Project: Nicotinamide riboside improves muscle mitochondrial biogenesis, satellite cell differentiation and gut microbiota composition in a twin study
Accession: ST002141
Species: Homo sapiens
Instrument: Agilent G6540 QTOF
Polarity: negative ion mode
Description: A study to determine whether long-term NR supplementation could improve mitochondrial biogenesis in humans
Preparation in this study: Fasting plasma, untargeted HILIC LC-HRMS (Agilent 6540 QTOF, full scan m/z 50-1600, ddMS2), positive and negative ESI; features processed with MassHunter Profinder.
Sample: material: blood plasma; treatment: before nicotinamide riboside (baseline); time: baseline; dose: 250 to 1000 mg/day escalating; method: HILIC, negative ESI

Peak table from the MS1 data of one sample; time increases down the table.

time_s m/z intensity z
626 464.995 1.0e3 -
626 490.994 8.9e2 -
626 226.993 7.9e2 -
627 302.989 8.5e2 -
627 378.996 7.8e2 -
627 614.996 7.7e2 -
628 350.992 1.0e3 -
628 598.999 8.8e2 -
628 536.998 8.6e2 -
628 538.999 7.8e2 -
628 484.997 9.1e2 -
629 368.992 8.5e2 -
629 520.994 7.9e2 -
630 356.994 1.1e3 -
630 206.988 7.7e2 -
630 729.002 7.7e2 -
631 102.976 1.1e3 -
631 218.989 1.0e3 -
631 716.997 8.0e2 -
631 402.996 7.7e2 -
631 396.994 7.6e2 -
632 338.993 9.3e2 -
633 434.992 8.7e2 -
634 296.998 9.8e2 -
634 180.973 8.9e2 -
634 376.988 9.3e2 -
634 537.003 8.3e2 -
634 586.998 7.9e2 -
635 600.995 8.0e2 -
635 566.998 7.7e2 -
636 568.998 7.8e2 -
637 482.994 9.5e2 -
637 456.995 8.0e2 -
639 1033.991 1.0e3 -
639 555.000 9.0e2 -
639 418.991 7.9e2 -
639 474.994 8.3e2 -
639 439.000 8.2e2 -
639 376.992 8.1e2 -
640 400.994 8.2e2 -
642 516.997 7.9e2 -
643 240.994 8.5e2 -
644 454.995 8.3e2 -
645 456.997 8.3e2 -
645 432.994 8.0e2 -
645 404.996 9.0e2 -
645 262.993 8.0e2 -
646 418.988 1.1e3 -
647 400.993 9.9e2 -
648 529.003 7.8e2 -
648 334.994 9.3e2 -
648 470.992 9.2e2 -
648 637.006 8.6e2 -
648 625.005 8.2e2 -
648 534.992 7.9e2 -
648 560.998 7.8e2 -
648 540.994 7.6e2 -
649 707.003 8.7e2 -
649 633.004 8.6e2 -
649 368.991 8.5e2 -
649 537.004 8.0e2 -
650 386.994 1.1e3 -
650 471.002 9.0e2 -
650 482.989 8.7e2 -
650 424.987 7.7e2 -
650 476.991 7.7e2 -
651 440.994 1.1e3 -
651 356.996 1.0e3 -
651 616.996 9.1e2 -
651 322.994 8.7e2 -
651 717.004 8.7e2 -
651 430.996 9.6e2 -
651 679.007 8.6e2 -
651 657.006 7.9e2 -
652 291.005 8.2e2 -
652 252.992 7.9e2 -
652 420.999 7.7e2 -
653 839.000 9.2e2 -
653 486.994 8.1e2 -
653 701.000 9.6e2 -
653 434.993 9.4e2 -
653 666.998 9.0e2 -
653 708.995 8.7e2 -
653 402.992 8.5e2 -
653 318.987 8.3e2 -
653 670.998 8.2e2 -
653 494.990 8.0e2 -
653 444.991 7.8e2 -
654 618.999 1.1e3 -
654 617.005 1.1e3 -
654 554.997 1.0e3 -
654 389.001 9.9e2 -
654 622.997 8.3e2 -
654 370.998 7.7e2 -
654 333.000 8.4e2 -
654 652.996 7.8e2 -
654 903.004 7.6e2 -
655 454.997 1.0e3 -
655 696.995 1.0e3 -
655 510.999 9.6e2 -
655 761.012 8.0e2 -
655 354.993 7.7e2 -
656 496.998 1.1e3 -
656 398.995 9.5e2 -
656 502.991 9.2e2 -
656 612.994 9.0e2 -
656 456.991 8.3e2 -
656 635.001 8.2e2 -
656 614.999 8.0e2 -
656 505.000 9.9e2 -
656 829.003 8.7e2 -
656 662.994 8.4e2 -
656 907.007 8.3e2 -
657 350.992 1.2e3 -
657 316.994 1.1e3 -
657 657.000 9.4e2 -
657 857.010 8.9e2 -
657 785.004 8.6e2 -
657 753.009 7.7e2 -
658 342.991 1.2e3 -
658 598.998 1.1e3 -
658 540.997 8.8e2 -
658 410.991 8.8e2 -
658 528.993 8.4e2 -
658 524.997 7.9e2 -
658 368.986 1.1e3 -
658 360.991 1.1e3 -
658 478.998 1.1e3 -
658 346.995 9.8e2 -
658 581.001 9.7e2 -
658 576.999 9.5e2 -
658 639.000 9.3e2 -
658 823.002 9.1e2 -
658 684.999 8.4e2 -
658 286.978 8.1e2 -
659 552.996 1.2e3 -
659 370.993 1.1e3 -
659 582.998 9.7e2 -
659 721.005 8.9e2 -
659 462.998 8.7e2 -
659 741.002 8.3e2 -
659 709.006 7.6e2 -
659 586.998 1.1e3 -
659 348.994 1.1e3 -
659 661.000 9.6e2 -
659 448.991 9.6e2 -
659 695.001 9.3e2 -
659 865.001 9.1e2 -
659 570.996 8.9e2 -
659 899.002 8.1e2 -
660 548.998 1.2e3 -
660 482.996 1.1e3 -
660 538.998 1.1e3 -
660 436.992 1.1e3 -
660 362.992 1.0e3 -
660 404.999 9.9e2 -
660 466.999 9.9e2 -
660 424.992 9.8e2 -
660 346.998 9.6e2 -
660 462.991 9.0e2 -
660 889.010 9.0e2 -
660 312.990 8.1e2 -
661 609.000 1.0e3 -
661 334.994 8.9e2 -
661 629.008 8.2e2 -
661 330.987 1.2e3 -
661 306.996 1.0e3 -
661 678.999 9.3e2 -
661 226.995 9.1e2 -
661 821.013 8.0e2 -
661 767.007 7.7e2 -
662 314.990 1.1e3 -
662 723.000 1.1e3 -
662 584.999 1.1e3 -
662 526.995 1.1e3 -
662 598.998 1.0e3 -
662 366.996 1.0e3 -
662 644.982 1.0e3 -
662 256.988 9.7e2 -
662 665.000 8.7e2 -
662 534.998 1.1e3 -
662 530.999 9.4e2 -
662 310.994 9.1e2 -
662 901.005 8.9e2 -
662 529.001 8.8e2 -
662 879.007 8.4e2 -
662 724.998 8.3e2 -
662 813.004 8.2e2 -
663 642.998 1.2e3 -
663 699.004 1.1e3 -
663 696.997 1.0e3 -
663 677.002 9.8e2 -
663 398.988 8.9e2 -
663 716.997 8.7e2 -
663 260.997 8.5e2 -
663 867.009 8.2e2 -
663 738.997 8.2e2 -
663 328.989 8.1e2 -
663 611.000 8.1e2 -
664 338.996 1.2e3 -
664 418.995 1.2e3 -
664 262.994 1.1e3 -
664 615.002 1.1e3 -
664 492.997 1.1e3 -
664 487.001 1.1e3 -
664 564.998 1.1e3 -
664 316.988 1.1e3 -
664 681.002 1.0e3 -
664 282.997 9.8e2 -
664 689.001 8.9e2 -
664 685.005 8.7e2 -
664 364.990 8.5e2 -
664 817.012 8.0e2 -
664 915.016 7.9e2 -
664 835.002 7.6e2 -
664 414.999 1.2e3 -
664 322.992 1.1e3 -
664 574.998 1.1e3 -
664 777.006 1.0e3 -
664 837.005 9.6e2 -
664 827.010 9.3e2 -
664 705.001 9.2e2 -
664 588.994 9.0e2 -
664 971.012 7.8e2 -
665 336.991 1.2e3 -
665 540.994 1.1e3 -
665 640.996 1.1e3 -
665 583.002 1.0e3 -
665 752.995 8.8e2 -
665 290.988 8.7e2 -
665 240.993 8.2e2 -
665 182.990 7.7e2 -
665 250.995 1.2e3 -
665 320.997 1.1e3 -
665 516.990 1.1e3 -
665 628.999 1.1e3 -
666 684.997 1.2e3 -
666 464.998 1.1e3 -
666 669.000 1.0e3 -
666 526.989 8.9e2 -
667 380.985 1.1e3 -
667 236.982 1.0e3 -
667 977.004 8.5e2 -
667 773.002 8.1e2 -
667 206.990 7.7e2 -
667 701.010 7.6e2 -
667 869.002 7.6e2 -
667 292.987 1.1e3 -
667 687.000 1.0e3 -
667 580.997 9.6e2 -
667 675.003 9.5e2 -
667 718.999 9.1e2 -
667 795.002 8.8e2 -
667 963.013 8.0e2 -
667 899.002 7.7e2 -
667 947.010 7.6e2 -
668 450.993 1.2e3 -
668 688.994 1.1e3 -
668 508.993 1.1e3 -
668 659.000 1.1e3 -
668 775.001 1.0e3 -
668 352.994 9.8e2 -
668 725.005 9.6e2 -
668 502.994 9.5e2 -
668 372.995 9.4e2 -
668 751.003 8.5e2 -
669 506.993 1.1e3 -
669 602.995 1.1e3 -
669 334.987 1.1e3 -
669 717.001 9.5e2 -
669 511.002 9.4e2 -
669 843.004 9.1e2 -
669 769.001 9.0e2 -
669 192.991 8.5e2 -
669 242.988 8.5e2 -
669 853.005 8.4e2 -
669 840.999 8.1e2 -
669 927.000 7.8e2 -
669 945.005 7.8e2 -
669 360.989 1.1e3 -
669 476.993 1.1e3 -
669 649.005 1.1e3 -
669 856.996 1.1e3 -
669 745.000 1.0e3 -
669 594.993 9.7e2 -
669 664.995 9.3e2 -
669 845.007 8.9e2 -
669 897.003 8.8e2 -
669 694.999 8.8e2 -
669 873.009 8.1e2 -
670 663.000 1.2e3 -
670 302.991 1.0e3 -
670 883.012 8.4e2 -
670 913.009 8.0e2 -
670 813.012 7.7e2 -
670 690.998 1.1e3 -
670 590.996 1.1e3 -
670 671.005 9.6e2 -
670 912.994 9.5e2 -
670 977.010 8.6e2 -
670 881.004 8.4e2 -
671 819.003 9.5e2 -
671 793.005 8.4e2 -
671 364.994 8.2e2 -
671 917.008 7.6e2 -
672 622.996 1.1e3 -
672 600.999 1.1e3 -
672 546.999 1.1e3 -
672 789.003 1.1e3 -
672 434.994 1.1e3 -
672 290.995 1.1e3 -
672 683.001 9.6e2 -
672 809.008 9.2e2 -
672 907.015 8.8e2 -
672 875.003 7.7e2 -
672 480.997 1.1e3 -
672 636.999 1.1e3 -
672 737.000 1.1e3 -
672 532.999 1.1e3 -
672 771.005 9.7e2 -
672 574.992 9.3e2 -
672 759.001 9.1e2 -
672 847.004 8.9e2 -
672 765.003 8.9e2 -
672 1011.003 8.1e2 -
673 438.991 1.2e3 -
673 468.998 1.1e3 -
673 614.995 1.0e3 -
673 805.003 9.4e2 -
673 832.999 8.8e2 1
673 781.003 8.8e2 -
673 895.006 8.0e2 -
673 713.004 1.0e3 -
673 328.990 1.0e3 -
673 360.994 1.0e3 -
673 448.990 1.0e3 -
673 304.996 8.5e2 -
674 498.998 1.2e3 -
674 456.995 1.2e3 -
674 492.990 1.1e3 -
674 891.006 8.9e2 -
674 802.999 8.4e2 -
675 694.994 1.2e3 -
675 529.002 1.1e3 -
675 404.997 1.1e3 -
675 757.002 1.0e3 -
675 638.996 9.8e2 -
675 380.992 1.2e3 -
675 382.999 1.1e3 -
675 402.997 1.0e3 -
675 657.006 9.8e2 -
675 863.002 9.0e2 -
675 272.996 8.6e2 -
676 420.995 1.2e3 -
676 651.002 1.1e3 -
676 620.995 1.1e3 -
676 320.995 9.1e2 -
676 855.003 9.1e2 -
676 927.005 8.1e2 -
676 673.000 1.2e3 -
676 310.995 1.1e3 -
676 532.992 9.8e2 -
676 342.996 9.3e2 -
676 801.005 9.0e2 -
676 821.006 8.9e2 -
676 460.998 8.8e2 -
676 851.005 8.6e2 -
676 897.010 7.6e2 -
677 700.999 1.2e3 -
677 484.997 1.2e3 -
677 332.997 1.1e3 -
677 615.001 1.1e3 -
677 817.003 1.0e3 -
677 727.004 9.3e2 -
677 330.993 9.3e2 -
677 360.998 9.2e2 -
677 717.006 8.5e2 -
678 488.991 1.2e3 -
678 428.996 1.2e3 -
678 518.999 1.2e3 -
678 556.996 1.2e3 -
678 741.000 1.0e3 -
678 354.998 1.0e3 -
678 671.003 1.0e3 -
678 731.001 1.0e3 -
678 398.995 1.0e3 -
678 334.990 9.8e2 -
678 278.993 8.7e2 -
678 679.002 1.1e3 -
678 582.996 1.0e3 -
678 739.000 1.0e3 -
678 608.998 1.0e3 -
678 779.004 9.5e2 -
678 915.009 8.8e2 -
678 291.007 8.0e2 -
678 688.993 8.0e2 -
679 423.000 1.2e3 -
679 576.998 1.1e3 -
679 362.992 1.0e3 -
679 378.993 1.0e3 -
